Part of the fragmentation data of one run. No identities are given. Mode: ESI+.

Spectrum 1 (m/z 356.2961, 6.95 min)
354.3297 38.6, 350.8763 35.1, 347.2102 33.3, 332.3018 35.1, 331.3020 100.0, 313.2870 38.6, 290.1129 33.3, 240.0811 33.3, 209.1082 29.8, 197.2306 35.1, 185.9272 38.6, 163.0783 66.7, 160.9916 42.1, 149.0572 33.3, 147.0879 35.1, 131.0851 38.6, 118.0891 36.8, 111.1173 43.9, 105.0325 31.6

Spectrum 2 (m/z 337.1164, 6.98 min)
335.1826 53.3, 302.6772 63.3, 295.2622 76.7, 265.2632 43.3, 257.2496 76.7, 111.1130 66.7, 109.0645 100.0

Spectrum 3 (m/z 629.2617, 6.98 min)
611.4645 59.3, 607.4136 63.0, 492.1450 40.8, 462.7765 46.3, 443.3491 40.8, 431.4241 38.9, 431.3929 37.0, 429.2011 48.1, 415.2584 37.0, 413.3704 100.0, 361.0751 37.0, 341.2342 37.0, 327.1798 37.0, 309.2744 46.3, 296.1888 38.9, 275.1828 37.0, 273.0826 44.4, 269.1216 40.8, 256.2239 42.6, 249.7916 40.8, 242.1555 46.3, 227.1219 37.0, 205.1658 37.0, 202.0848 46.3, 201.0996 44.4, 194.1322 50.0, 133.0881 37.0, 106.0357 53.7

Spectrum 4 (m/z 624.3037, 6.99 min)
622.0245 26.9, 621.4469 17.5, 607.4839 10.1, 605.4617 7.8, 522.2943 8.2, 439.2852 8.2, 427.1707 12.3, 369.1365 33.6, 311.2542 8.6, 271.1476 9.0, 267.1162 7.8, 229.2001 7.5, 226.1014 8.2, 221.1160 18.3, 217.1982 9.7, 217.1015 9.0, 213.0690 7.5, 180.0053 7.5, 169.1547 7.5, 167.0872 7.8, 164.0810 21.3, 163.0750 100.0, 163.0235 8.6, 141.1096 16.0, 133.0883 8.6, 109.0624 7.5, 106.0384 12.3, 105.0341 40.3

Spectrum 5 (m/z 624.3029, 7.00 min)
622.0396 9.7, 621.2674 5.2, 607.3958 5.7, 605.9316 5.2, 526.0999 5.2, 494.8569 5.5, 430.7967 5.5, 428.1944 5.5, 427.1728 6.4, 376.2177 5.0, 370.1270 9.0, 369.1327 5.5, 347.2506 5.0, 337.2026 5.7, 329.9620 5.9, 319.2130 5.0, 282.1324 5.7, 252.9353 6.6, 249.2013 4.7, 227.1579 5.0, 222.1176 6.2, 221.1169 10.9, 189.1151 5.5, 184.8847 5.0, 164.0760 21.6, 163.0752 100.0, 106.0378 5.2, 105.0324 17.8

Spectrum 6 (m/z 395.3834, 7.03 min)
393.3363 11.5, 379.3313 12.2, 378.3308 35.9, 377.3248 99.0, 326.9427 8.7, 275.2676 8.4, 271.2614 15.0, 255.2142 12.2, 228.1840 8.0, 227.2393 8.0, 227.1820 9.8, 226.8645 9.1, 222.1568 8.4, 196.1255 18.1, 195.1222 100.0, 185.1336 8.0, 177.1101 21.2, 175.1518 8.0, 159.1165 10.8, 157.1012 8.4, 145.1000 15.3, 133.0861 17.8, 127.1442 11.2, 125.1328 8.7, 119.0854 23.7, 115.0581 9.4, 109.1019 8.4, 95.0882 8.0

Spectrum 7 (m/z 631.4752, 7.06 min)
629.2362 100.0, 628.4694 11.0, 627.9208 8.1, 627.4526 8.5, 600.3801 7.7, 514.2922 9.2, 503.8448 9.9, 488.3777 7.4, 467.3644 7.4, 464.5063 9.2, 437.3499 9.6, 425.3383 7.4, 413.2879 7.7, 410.1325 7.7, 409.1325 20.2, 349.1986 8.1, 337.1093 9.6, 336.1849 8.5, 311.3023 8.5, 306.2888 7.4, 261.1082 9.9, 221.2223 7.4, 191.0696 7.4, 185.0470 7.7, 181.1516 9.9, 167.1413 7.4, 147.0878 10.3, 105.0329 7.7

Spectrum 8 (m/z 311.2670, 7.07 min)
309.2081 79.1, 309.1271 83.3, 292.2059 79.1, 282.0223 100.0, 271.1216 87.5, 258.1594 83.3, 226.0357 83.3, 171.1413 83.3, 163.1480 87.5, 136.0428 91.6, 135.0382 79.1, 125.1306 87.5, 95.0862 83.3, 91.0566 95.8

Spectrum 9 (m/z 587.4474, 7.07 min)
585.2915 22.6, 582.3603 25.8, 581.3867 39.8, 579.9116 46.2, 578.9026 100.0, 569.3057 21.5, 555.2640 22.6, 483.2892 22.6, 459.3018 22.6, 411.3604 28.0, 349.1949 21.5, 340.7241 31.2, 337.0933 21.5, 310.2719 22.6, 308.2230 23.7, 304.0313 22.6, 292.1549 22.6, 252.1698 21.5, 218.9688 20.4, 205.1574 21.5, 199.1702 23.7, 187.0810 22.6, 177.1137 30.1, 171.0992 22.6, 161.1151 25.8, 133.0832 49.5, 97.0994 21.5, 85.8901 21.5

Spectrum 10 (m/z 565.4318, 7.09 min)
563.3197 16.3, 560.3824 17.2, 558.4137 18.5, 557.3979 41.6, 556.8988 30.0, 556.0046 9.9, 548.3660 13.3, 545.3395 9.9, 488.3625 32.6, 487.3618 100.0, 483.4058 19.7, 482.4049 48.1, 465.3685 15.4, 459.2935 11.2, 419.3364 9.4, 396.9935 10.7, 377.2189 21.5, 343.2133 9.4, 320.7033 10.7, 289.8815 15.0, 266.2982 11.6, 237.0655 10.7, 208.1412 9.9, 177.1106 17.2, 175.0993 9.9, 133.0849 22.3, 131.0730 10.7, 109.1041 10.7

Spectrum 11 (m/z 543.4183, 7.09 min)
541.3260 32.4, 540.3568 47.9, 539.6713 43.7, 537.8468 35.2, 535.8847 60.6, 535.3864 93.0, 534.8798 74.7, 518.9961 31.0, 514.4952 33.8, 500.9902 28.2, 465.3831 100.0, 452.3998 32.4, 427.3089 29.6, 398.2264 35.2, 353.2040 31.0, 337.1080 33.8, 331.1805 31.0, 318.2123 31.0, 317.7018 29.6, 306.9609 36.6, 289.1764 33.8, 285.0924 28.2, 261.0779 31.0, 251.1543 28.2, 230.1404 29.6, 204.1563 33.8, 133.0853 76.1, 102.0641 28.2

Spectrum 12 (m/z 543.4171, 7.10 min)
540.3866 22.5, 537.6868 25.2, 537.3544 66.7, 535.3823 73.0, 534.9702 20.7, 534.8873 100.0, 527.2889 30.6, 525.3770 23.4, 518.9919 23.4, 509.9889 22.5, 498.4948 22.5, 491.8630 20.7, 488.7681 22.5, 465.3816 30.6, 444.3294 20.7, 397.3539 19.8, 376.2563 18.9, 326.2384 22.5, 318.2157 23.4, 317.7052 21.6, 308.2265 19.8, 289.1619 21.6, 283.2623 20.7, 245.1659 18.9, 221.1335 19.8, 155.1030 25.2, 141.1096 18.9, 133.0850 44.2

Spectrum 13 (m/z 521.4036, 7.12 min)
516.3642 9.7, 515.8583 9.5, 515.3499 25.6, 514.8705 10.8, 513.8721 20.2, 513.3721 35.1, 512.9448 7.4, 512.8712 100.0, 505.8639 7.7, 505.3587 9.0, 504.8430 6.2, 495.8128 6.2, 419.0756 9.0, 417.7295 6.4, 413.2838 6.9, 351.1888 6.7, 333.1914 7.4, 331.1658 11.3, 319.1668 5.9, 307.2673 6.7, 276.8774 6.4, 276.1567 6.2, 244.1521 6.2, 178.1059 6.4, 177.1183 9.7, 165.0224 6.7, 149.1348 6.2, 133.0862 27.4

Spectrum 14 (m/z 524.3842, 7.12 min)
522.3898 32.1, 521.8859 100.0, 521.7176 13.4, 521.3849 57.0, 521.2200 13.9, 516.3439 17.2, 516.0204 15.3, 515.8655 18.2, 515.3526 58.4, 513.8727 15.8, 513.3721 62.2, 512.8721 41.2, 509.4072 12.9, 463.2515 11.0, 421.2559 17.7, 415.2571 19.1, 406.2579 12.4, 377.2105 19.6, 355.2394 12.4, 309.2046 11.5, 286.2112 12.0, 285.2769 17.7, 276.1563 12.4, 255.9758 11.0, 254.1310 11.0, 133.0868 48.3, 127.1514 11.0, 124.0764 11.0

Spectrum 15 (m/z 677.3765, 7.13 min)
674.5195 22.1, 668.4351 21.1, 576.4077 25.3, 573.3901 23.2, 558.4059 52.6, 557.3997 55.8, 538.3877 21.1, 377.2635 25.3, 375.1926 21.1, 365.1333 100.0, 355.2432 21.1, 347.2878 24.2, 344.1935 21.1, 338.1030 21.1, 337.0967 29.5, 309.8342 24.2, 244.1241 20.0, 243.1187 49.5, 239.0885 38.9, 235.1712 21.1, 221.1128 25.3, 199.1356 28.4, 190.1171 25.3, 156.0702 21.1, 151.0322 22.1, 143.0576 23.2, 141.1096 27.4, 131.0071 21.1

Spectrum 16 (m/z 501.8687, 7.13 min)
500.3380 14.3, 499.8727 49.1, 499.3733 72.7, 493.8394 29.9, 493.3316 44.2, 491.8625 22.8, 491.8100 12.5, 491.3611 85.2, 490.8594 100.0, 487.8586 11.2, 396.2211 17.4, 395.2219 25.0, 393.7397 10.7, 393.2502 19.2, 385.2956 12.1, 377.2116 16.1, 349.7597 12.9, 329.1536 14.3, 243.1483 11.2, 203.1348 10.7, 188.1076 11.6, 177.1069 23.6, 168.1040 11.6, 161.1151 11.6, 133.0864 26.8, 124.0786 12.9, 115.0559 10.3, 89.0623 10.3

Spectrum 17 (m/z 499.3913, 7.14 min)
497.3584 8.5, 494.3378 9.0, 493.8430 14.6, 493.3379 50.7, 492.3702 12.2, 491.8628 28.6, 491.4355 8.5, 491.3610 46.1, 490.8572 100.0, 482.8513 6.6, 439.3625 6.6, 401.7573 6.6, 392.7483 15.9, 386.7176 6.4, 385.2450 7.4, 384.7379 11.7, 384.2372 7.7, 331.1985 6.4, 329.3047 9.3, 328.2598 6.6, 327.2124 6.6, 298.1769 6.6, 221.1394 6.4, 177.1086 13.8, 133.0876 20.2, 124.0809 7.2, 117.0952 6.4, 102.0736 6.9

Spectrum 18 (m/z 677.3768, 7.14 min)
674.5662 13.9, 673.4640 17.2, 666.4167 13.9, 661.3964 17.9, 659.5723 13.9, 635.0504 13.9, 558.4111 15.9, 557.4044 100.0, 492.3218 13.9, 473.1764 15.2, 432.2879 16.6, 431.7342 13.9, 421.3459 13.9, 411.1485 13.9, 369.7480 14.6, 365.1400 19.2, 363.1599 13.9, 335.1833 13.9, 333.2340 13.9, 315.1730 15.9, 309.1243 13.9, 285.7205 16.6, 257.1733 15.2, 239.1823 16.6, 239.0817 25.2, 221.0774 23.8, 210.0971 13.9, 200.1366 25.2

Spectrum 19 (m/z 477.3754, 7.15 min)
471.8259 24.2, 471.3254 27.7, 470.3373 12.4, 469.8463 39.8, 469.3454 45.8, 468.8463 100.0, 462.3962 7.0, 460.3305 13.1, 457.7905 7.6, 447.3354 7.0, 441.3195 10.5, 423.2416 7.0, 396.7795 7.3, 378.2181 8.0, 371.7463 8.0, 370.7379 20.1, 362.2212 16.2, 336.7648 8.0, 330.2388 8.6, 315.1800 7.0, 285.2359 8.3, 243.1529 11.8, 199.1237 7.3, 166.0892 6.7, 154.1191 6.7, 139.1468 14.0, 133.0856 8.9, 95.0824 7.0

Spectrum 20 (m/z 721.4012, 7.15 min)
719.4624 11.8, 669.4072 17.6, 641.4797 14.7, 622.4656 14.7, 620.4282 11.8, 619.4305 16.9, 618.4265 14.7, 605.4230 15.4, 603.4340 25.7, 602.4367 22.0, 601.4304 100.0, 570.0009 14.0, 558.4402 14.0, 557.4094 11.8, 531.3300 14.0, 513.3900 11.8, 473.3105 16.2, 473.2629 14.0, 406.2730 16.2, 365.1366 18.4, 353.2787 16.9, 310.3559 14.0, 283.1199 10.3, 239.0827 27.9, 145.1029 14.0, 144.9473 15.4, 143.9460 14.7, 107.0064 14.0

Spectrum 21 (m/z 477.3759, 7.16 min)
475.3111 4.9, 473.4532 3.8, 472.8286 3.6, 472.3299 8.1, 471.8242 23.0, 471.3226 35.4, 470.3475 4.6, 469.8502 14.6, 469.3463 42.7, 468.8455 100.0, 460.3464 6.9, 441.3207 3.8, 427.3294 3.4, 377.2204 3.6, 373.2135 5.7, 370.7404 7.8, 362.7261 5.4, 362.2250 5.2, 317.7017 3.4, 298.2009 4.5, 297.2438 3.8, 277.1472 5.8, 265.1603 3.7, 221.1327 5.4, 217.1661 3.6, 197.2239 5.8, 177.1119 6.6, 133.0830 5.2

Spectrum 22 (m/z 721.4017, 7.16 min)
719.4451 23.6, 707.4584 18.9, 666.4921 18.1, 621.4482 29.1, 621.2380 15.7, 620.4477 41.0, 602.4250 18.9, 601.4305 100.0, 597.4559 16.5, 523.3584 16.5, 493.2133 15.7, 468.2719 22.8, 416.1951 16.5, 395.3708 18.1, 366.2620 15.7, 365.1433 33.1, 309.1347 16.5, 285.1158 17.3, 265.0991 15.7, 253.9568 17.3, 240.0872 16.5, 237.0624 19.7, 213.1069 18.1, 173.1264 20.5, 159.1252 18.1, 145.1017 15.7, 128.0565 18.9, 111.1172 17.3

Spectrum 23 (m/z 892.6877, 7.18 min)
889.0025 28.1, 882.7713 27.1, 876.6352 29.2, 875.6360 100.0, 809.4236 35.4, 798.5491 25.0, 795.5449 59.4, 777.5640 24.0, 764.2714 20.8, 634.4193 19.8, 581.2774 19.8, 541.3074 19.8, 503.2917 19.8, 458.3219 21.9, 457.3286 40.6, 408.0583 22.9, 371.2267 22.9, 312.1940 20.8, 309.1998 20.8, 265.1616 31.3, 261.0425 20.8, 250.1470 20.8, 221.1390 20.8, 188.0940 28.1, 133.0846 20.8, 116.0841 21.9, 97.1014 21.9, 89.0567 20.8

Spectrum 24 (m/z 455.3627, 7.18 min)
450.3111 8.9, 449.8108 51.7, 449.3145 61.2, 448.3408 8.9, 447.8348 11.2, 447.3304 55.9, 446.8310 100.0, 435.3533 9.2, 433.3261 7.9, 418.3410 17.8, 417.3326 7.9, 377.2157 11.8, 376.2641 7.9, 351.6986 13.5, 348.7197 19.4, 340.2108 9.2, 298.1700 7.6, 285.2780 10.9, 269.2262 7.9, 177.1083 18.8, 171.1024 9.2, 135.1145 7.6, 133.0871 11.8, 123.1128 7.9, 117.0694 8.2, 113.1341 8.2, 113.0601 8.2, 102.0707 10.2

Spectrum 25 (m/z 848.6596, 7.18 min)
846.5905 23.3, 834.6238 19.8, 832.6078 47.4, 831.6079 45.7, 819.6713 21.6, 808.9914 20.7, 807.9987 37.9, 753.5235 23.3, 752.5140 63.8, 751.5126 100.0, 749.5631 17.2, 733.5021 23.3, 688.8987 19.0, 684.5795 19.0, 651.7578 18.1, 636.9946 20.7, 635.3957 25.9, 584.9501 17.2, 539.4125 18.1, 504.3136 17.2, 359.9315 17.2, 299.2662 19.8, 274.2043 19.8, 265.1671 23.3, 247.9256 19.0, 175.9896 18.1, 143.1124 21.6, 133.0839 20.7

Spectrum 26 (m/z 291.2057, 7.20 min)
180.0757 17.7, 179.0702 40.1, 162.0633 9.5, 161.0599 100.0, 143.0910 4.9, 137.0604 4.9, 134.0647 3.4, 133.0637 7.6, 131.0533 5.1, 118.0397 3.4, 105.0696 5.9, 103.0541 5.7

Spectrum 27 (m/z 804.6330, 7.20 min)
801.4941 14.5, 790.5632 15.1, 788.5593 35.5, 787.5776 60.6, 768.1789 13.8, 709.4863 17.8, 708.4871 37.5, 707.4950 100.0, 704.5290 17.1, 586.3696 13.2, 489.3486 13.8, 473.3797 13.2, 465.1407 15.8, 461.3964 13.2, 394.9915 12.5, 391.1208 13.2, 373.2083 14.5, 310.2824 16.5, 285.2905 15.8, 283.2624 12.5, 277.0959 13.2, 250.1659 12.5, 228.2051 35.5, 227.1970 13.2, 221.1330 17.8, 177.1136 29.0, 133.0862 17.8, 129.0936 13.2

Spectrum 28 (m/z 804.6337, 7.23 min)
800.0164 15.7, 798.4594 15.7, 789.5927 19.3, 787.5764 100.0, 762.1734 15.0, 656.4818 15.0, 644.4471 15.7, 589.2136 18.6, 573.3667 22.1, 458.3012 16.4, 421.1909 15.0, 339.1370 14.3, 333.9614 14.3, 326.2781 15.0, 312.8091 14.3, 309.1908 36.4, 285.2769 15.7, 265.1769 30.7, 263.1960 15.0, 259.2436 15.7, 223.1516 15.7, 221.1329 14.3, 214.1385 15.0, 177.1137 23.6, 161.1253 15.0, 133.0840 35.0, 125.0573 14.3, 99.0408 14.3

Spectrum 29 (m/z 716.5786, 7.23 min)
714.4156 18.1, 709.4960 14.2, 700.5261 31.6, 699.5235 100.0, 695.3796 16.8, 675.3773 20.0, 621.1539 13.5, 527.7889 14.2, 475.2547 14.2, 465.1966 16.1, 396.8350 12.9, 390.9596 14.2, 386.3112 13.5, 373.3313 12.9, 367.1378 18.7, 285.2774 12.9, 273.1913 16.1, 266.1783 13.5, 265.1542 15.5, 233.1786 15.5, 221.1336 14.2, 206.0012 12.9, 197.2250 12.9, 192.1154 14.2, 177.1149 20.0, 175.1282 14.8, 141.1097 12.9, 102.0691 16.8

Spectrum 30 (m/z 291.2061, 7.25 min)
180.0737 6.6, 179.0693 50.6, 162.0609 8.3, 161.0605 100.0, 160.0395 7.5, 133.0657 31.9, 118.0402 14.4, 103.0557 6.0, 89.0417 6.0

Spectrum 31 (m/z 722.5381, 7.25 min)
720.5765 62.5, 719.5652 87.5, 719.4487 100.0, 718.5506 81.2, 711.4622 43.7, 708.7708 41.7, 701.5168 45.8, 586.2158 41.7, 580.3194 47.9, 527.2867 41.7, 485.3372 41.7, 470.3438 45.8, 467.3733 56.3, 447.2850 58.3, 438.2612 43.7, 416.2561 43.7, 345.8705 41.7, 305.1662 39.6, 303.1482 39.6, 288.1386 39.6, 286.2787 47.9, 277.2119 39.6, 221.1396 43.7, 212.1329 52.1, 184.0721 50.0, 173.0899 39.6, 160.1401 47.9, 114.1005 39.6

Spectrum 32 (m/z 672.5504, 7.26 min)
657.5017 15.1, 656.5038 48.2, 655.5015 100.0, 654.4307 13.3, 539.3759 12.7, 459.2767 18.7, 450.2332 17.5, 400.1690 15.7, 361.2644 12.7, 359.2267 13.9, 353.2222 12.7, 352.0468 13.9, 340.0054 13.3, 337.1117 14.5, 328.1987 13.3, 311.2885 15.7, 309.1978 14.5, 286.2825 19.3, 285.2725 17.5, 252.9789 12.7, 219.1219 15.1, 191.1769 15.7, 177.1104 21.7, 158.0712 18.7, 155.0635 15.1, 146.0913 15.1, 145.1197 13.3, 133.0841 25.9

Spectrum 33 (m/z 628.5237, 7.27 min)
614.4678 20.7, 612.4788 25.7, 611.4726 100.0, 588.3453 15.0, 556.7363 15.0, 439.8317 15.0, 416.2577 27.9, 415.7289 15.0, 415.2600 17.9, 397.2522 15.0, 367.2140 17.1, 353.2052 24.3, 352.2071 19.3, 329.2998 23.6, 303.0131 15.7, 290.9364 15.0, 287.1506 15.0, 283.1086 14.3, 277.0894 16.4, 269.1512 17.1, 265.1646 32.1, 232.1323 16.4, 221.1347 23.6, 202.1500 17.9, 197.2278 15.0, 177.1142 27.9, 149.0766 16.4, 133.0838 26.4

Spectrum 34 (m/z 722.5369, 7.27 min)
720.4606 37.8, 719.9351 56.7, 719.5051 62.2, 719.4104 51.4, 718.5647 59.5, 709.4412 45.9, 702.5350 48.6, 540.4291 51.4, 536.3832 64.8, 447.3188 45.9, 381.1237 62.2, 367.1967 35.1, 365.1424 43.3, 305.1739 35.1, 283.2574 100.0, 255.1464 67.6, 227.1222 67.6, 206.1012 54.1, 145.1053 51.4, 141.1121 59.5, 131.1187 54.1, 125.0995 51.4

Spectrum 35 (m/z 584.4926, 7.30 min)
582.3685 13.8, 581.3586 8.8, 575.8735 8.1, 569.4511 10.1, 568.4498 54.1, 567.4476 100.0, 551.3564 7.8, 467.3732 7.1, 415.2709 7.1, 372.2325 18.6, 371.2260 13.8, 319.2914 7.4, 312.2573 7.1, 309.1964 7.4, 295.1805 7.1, 285.2767 16.9, 283.2621 10.8, 283.1691 7.8, 282.2562 7.4, 232.0748 9.1, 221.1407 12.2, 219.0718 7.4, 213.2289 6.8, 177.1129 16.6, 158.0986 6.8, 144.0845 9.5, 133.0857 16.2, 117.0909 14.5

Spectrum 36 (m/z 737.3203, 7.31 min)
735.4477 20.9, 735.0302 24.4, 734.4616 30.2, 733.4467 17.4, 721.5698 20.9, 717.5231 16.3, 518.2542 23.3, 480.3306 27.9, 455.3097 22.1, 384.1743 44.2, 379.2399 20.9, 377.1826 22.1, 362.2116 41.9, 320.8671 22.1, 311.2995 36.1, 281.0383 24.4, 251.0928 17.4, 250.0885 100.0, 239.1486 22.1, 233.0766 32.6, 232.0739 90.7, 228.2111 23.3, 222.0985 27.9, 207.0956 26.7, 201.1139 24.4, 151.0836 27.9, 143.0886 23.3

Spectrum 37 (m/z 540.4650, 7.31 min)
525.4317 8.3, 524.4252 20.8, 523.4212 100.0, 508.0039 8.0, 498.6017 8.3, 429.2469 9.7, 412.2903 7.6, 329.3031 19.0, 328.2076 10.0, 327.2024 17.7, 287.0664 8.0, 286.2797 8.0, 285.2777 14.2, 284.2672 7.3, 283.2658 15.9, 277.2151 8.3, 265.1607 11.4, 239.0533 8.3, 221.1382 14.5, 215.1697 8.3, 197.2278 7.3, 195.1284 7.6, 187.0294 16.3, 178.1166 12.1, 177.1102 12.1, 135.1007 8.3, 133.0859 12.1, 117.0909 9.7

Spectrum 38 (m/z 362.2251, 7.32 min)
357.2397 4.6, 320.2940 5.0, 251.0903 19.1, 250.0870 100.0, 233.0791 18.7, 232.0757 67.7, 206.0934 11.9, 205.0768 11.7, 204.0820 35.6, 203.0727 41.7, 202.0675 10.2, 201.0609 5.0, 179.0842 4.6, 178.0749 14.1, 177.0676 14.3, 176.0650 7.6, 173.1343 5.6, 165.0838 4.3, 164.0779 6.9, 163.0757 35.1, 152.0676 5.6, 151.0961 4.8, 151.0532 6.7, 133.0862 6.1, 120.0786 4.3, 106.0358 4.6, 105.0325 24.1, 103.0396 4.3

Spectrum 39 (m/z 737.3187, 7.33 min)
735.4755 12.0, 734.4586 11.1, 733.5403 7.1, 733.4478 10.6, 704.1678 6.3, 665.3599 6.9, 609.8093 7.1, 483.9758 7.4, 381.1042 5.7, 380.1461 6.9, 379.2778 10.9, 379.2400 32.9, 379.1300 19.7, 375.2929 6.0, 374.1691 6.3, 362.2106 21.7, 334.2666 5.7, 299.1906 6.0, 296.0248 5.7, 250.0860 83.2, 233.0771 6.6, 232.0762 100.0, 218.1106 6.0, 211.0599 6.0, 203.0753 12.6, 177.0118 8.3, 155.0733 6.3, 141.1262 7.1

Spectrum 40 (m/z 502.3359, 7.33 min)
500.3768 5.4, 499.2988 7.8, 447.3353 13.6, 398.7939 7.8, 352.0102 5.4, 303.8269 9.9, 245.1409 5.8, 243.0506 8.3, 231.1277 8.7, 201.0997 8.7, 199.0384 9.5, 187.1055 7.8, 175.0755 8.3, 141.1139 100.0, 115.9620 7.8, 112.0872 18.2

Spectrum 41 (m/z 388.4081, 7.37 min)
386.3918 54.3, 349.0650 57.2, 321.0488 54.3, 317.0997 54.3, 296.3316 51.4, 267.0775 62.9, 195.1097 62.9, 189.0907 100.0, 151.0689 62.9, 149.0238 71.4, 135.0799 54.3, 91.0541 68.6

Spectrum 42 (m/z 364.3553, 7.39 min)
349.2359 8.6, 348.3208 13.6, 347.3153 59.1, 331.2674 9.1, 319.9205 9.5, 303.2208 10.0, 250.0873 8.6, 241.2514 7.7, 232.0687 22.3, 231.0945 11.8, 177.0727 10.0, 163.0744 10.0, 153.0977 10.0, 152.1006 21.4, 151.0963 100.0, 133.0857 12.3, 113.1278 8.6

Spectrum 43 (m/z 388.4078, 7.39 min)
386.2783 19.7, 371.2057 24.7, 368.3769 25.9, 307.1699 24.7, 304.2014 28.4, 285.2823 46.9, 251.0453 46.9, 214.2229 23.5, 197.2246 17.3, 195.1222 100.0, 192.8657 30.8, 177.1126 29.6, 149.0359 32.1, 141.1617 24.7, 133.0902 38.3, 117.0931 29.6, 113.1341 25.9, 111.1131 27.2, 99.1219 24.7, 91.0556 32.1

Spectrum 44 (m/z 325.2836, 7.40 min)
315.1553 33.3, 303.2845 68.3, 286.2754 55.0, 285.2775 100.0, 266.2333 41.6, 187.1735 35.0, 167.1388 31.6, 123.1172 38.3, 115.9641 38.3

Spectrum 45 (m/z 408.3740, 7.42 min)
392.3460 12.0, 391.3442 35.4, 390.2405 8.2, 387.1126 6.9, 370.2031 7.2, 367.1825 10.0, 365.1330 6.9, 364.3013 6.9, 347.3147 4.5, 340.1372 6.5, 329.3035 6.5, 291.2348 8.6, 269.0499 5.8, 259.2372 6.5, 252.0529 7.6, 251.0466 100.0, 195.1248 6.5, 177.1070 14.8, 175.0157 6.9, 173.0610 9.3, 153.0665 7.6, 147.1240 6.5, 143.0767 6.2, 133.0838 6.9, 95.0882 8.2, 95.0480 6.9, 91.0547 6.5

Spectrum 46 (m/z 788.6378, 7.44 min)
786.4989 24.1, 786.0084 22.2, 782.4561 20.4, 669.4639 19.4, 567.4265 24.1, 513.3189 21.3, 501.0952 19.4, 458.3246 25.0, 437.3432 18.5, 400.4214 30.5, 396.1858 20.4, 364.3886 18.5, 349.1690 20.4, 339.2871 18.5, 328.3165 19.4, 325.2661 19.4, 263.2314 18.5, 247.1624 21.3, 233.1711 23.2, 231.1979 29.6, 227.1252 21.3, 184.0705 19.4, 175.1466 33.3, 173.1545 100.0, 131.0094 18.5, 121.0304 17.6, 117.0930 21.3, 115.1087 20.4

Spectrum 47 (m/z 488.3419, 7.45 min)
453.2628 3.7, 445.1692 8.9, 408.3614 4.3, 392.3465 34.7, 391.3412 100.0, 329.2982 3.9, 329.1942 3.7, 312.1729 3.9, 285.2770 5.5, 283.2655 4.3, 278.2189 4.3, 276.1468 4.4, 231.1337 3.7, 215.1201 3.7, 205.1973 4.1, 197.1189 4.8, 196.1264 3.7, 195.1257 10.6, 188.1104 5.9, 177.1124 5.5, 173.0715 3.9, 172.9381 3.9, 166.0917 4.1, 144.0820 4.3, 141.1657 3.7, 124.9928 3.5, 115.0986 3.7, 95.0901 4.4

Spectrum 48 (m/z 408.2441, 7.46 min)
391.3412 13.3, 371.7118 6.6, 368.7126 6.9, 343.2610 6.6, 334.1757 5.8, 319.1971 6.6, 289.2791 6.1, 281.1782 11.6, 252.0501 8.8, 251.0464 100.0, 233.0362 9.7, 215.0297 8.3, 201.1420 6.4, 193.0258 6.1, 175.0169 8.3, 171.0737 6.1, 163.1505 5.5, 156.9980 5.5, 155.1055 6.4, 153.0700 15.2, 152.0602 5.5, 149.0960 5.5, 133.0861 6.1, 123.1127 6.4, 119.0872 5.5, 98.9735 5.5, 95.0940 5.5, 95.0494 5.8

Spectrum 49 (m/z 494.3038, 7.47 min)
451.3713 6.1, 451.1657 5.8, 447.1660 5.8, 439.3063 6.7, 431.1643 7.0, 428.1641 6.1, 415.3328 5.5, 414.3282 22.1, 413.3221 100.0, 409.1514 9.3, 396.3202 6.1, 391.2224 5.8, 377.2057 5.5, 351.2003 7.3, 327.2124 5.5, 325.1979 6.1, 291.1160 6.4, 283.1687 8.1, 281.1582 6.1, 257.7252 5.5, 221.1454 7.0, 205.1261 6.4, 195.0448 5.5, 189.0441 6.1, 161.0117 6.1, 141.1167 6.1, 132.9990 6.1, 125.0928 6.1

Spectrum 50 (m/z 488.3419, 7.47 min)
486.3120 5.8, 445.1718 7.7, 427.1651 12.3, 409.3665 7.9, 409.2519 5.3, 408.3710 9.3, 393.3508 6.5, 392.3450 32.8, 391.4275 6.0, 391.3417 100.0, 388.7298 5.8, 381.2012 5.1, 373.2159 5.3, 367.7932 5.6, 352.1995 4.9, 325.2697 5.8, 247.2499 6.0, 201.0180 5.1, 196.1280 4.9, 195.1240 14.2, 171.1206 5.1, 169.0178 4.9, 133.0837 4.9, 130.9980 5.3, 123.1172 5.3, 117.0909 4.9, 116.9845 5.3, 116.9124 5.3

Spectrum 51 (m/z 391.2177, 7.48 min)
389.3956 7.7, 388.3926 24.1, 374.2960 3.7, 334.1641 2.9, 311.2287 4.2, 298.2765 4.0, 296.2596 7.7, 295.2555 16.8, 269.0478 4.2, 253.0445 3.1, 252.0528 6.9, 251.0912 4.0, 251.0464 100.0, 245.2220 5.0, 233.0601 3.9, 195.1253 3.9, 175.0156 5.8, 168.0563 2.7, 153.0726 4.2, 152.0632 3.3, 149.0212 11.8, 133.0862 3.7

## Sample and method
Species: Homo sapiens
Instrument: maXis
Study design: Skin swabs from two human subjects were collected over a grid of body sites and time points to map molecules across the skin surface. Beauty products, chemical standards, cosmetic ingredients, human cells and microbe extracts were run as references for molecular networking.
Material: skin swab
Dataset: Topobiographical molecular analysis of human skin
